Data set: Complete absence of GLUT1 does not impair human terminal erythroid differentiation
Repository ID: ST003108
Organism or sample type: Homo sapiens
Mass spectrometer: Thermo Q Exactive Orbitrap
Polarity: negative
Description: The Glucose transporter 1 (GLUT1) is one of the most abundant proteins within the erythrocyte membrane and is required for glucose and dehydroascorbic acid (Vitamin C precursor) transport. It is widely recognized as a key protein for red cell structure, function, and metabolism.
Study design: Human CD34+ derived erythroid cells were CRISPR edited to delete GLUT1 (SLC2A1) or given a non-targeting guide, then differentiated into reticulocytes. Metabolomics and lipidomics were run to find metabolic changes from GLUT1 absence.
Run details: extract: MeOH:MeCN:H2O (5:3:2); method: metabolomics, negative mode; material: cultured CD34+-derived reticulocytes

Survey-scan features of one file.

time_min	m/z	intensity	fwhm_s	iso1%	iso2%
2.11	315.136	1.4e4	3	-	-
2.11	378.132	1.3e4	2	-	-
2.11	346.171	1.4e4	1	-	-
2.12	76.986	2.1e4	1	-	-
2.12	226.152	1.6e4	2	-	-
2.12	591.267	1.5e4	1	-	-
2.12	190.099	1.4e4	1	-	-
2.12	362.158	1.0e4	3	-	-
2.12	437.291	5.6e3	3	-	-
2.13	289.181	4.1e4	1	-	-
2.13	247.170	2.9e4	3	25	-
2.13	323.186	2.8e4	2	-	-
2.13	843.518	2.8e4	2	47	-
2.13	315.254	2.1e4	2	-	-
2.13	301.040	2.0e4	2	-	-
2.13	373.045	1.7e4	2	-	-
2.13	379.216	1.2e4	2	-	-
2.13	309.207	6.6e3	4	-	-
2.13	256.200	6.5e3	3	-	-
2.13	800.544	6.1e3	3	-	-
2.13	489.147	5.3e3	4	-	-
2.13	776.544	5.6e4	12	-	-
2.13	257.175	4.5e4	2	-	-
2.13	455.275	2.2e4	3	-	-
2.13	803.564	2.0e4	9	-	-
2.13	279.160	1.6e4	1	-	-
2.13	907.535	1.3e4	2	69	-
2.13	524.278	1.1e4	3	-	-
2.13	881.519	8.6e3	3	-	-
2.13	791.599	8.2e3	5	-	-
2.13	123.900	6.7e3	3	-	-
2.14	152.885	5.1e4	3	-	-
2.14	227.165	3.9e4	2	-	-
2.14	136.897	1.9e4	4	-	-
2.14	405.267	1.6e4	12	-	-
2.14	766.515	1.0e4	7	-	-
2.14	166.883	1.0e4	2	-	-
2.14	889.472	8.8e3	12	-	-
2.14	381.260	8.4e3	5	-	-
2.15	365.138	3.8e4	2	-	-
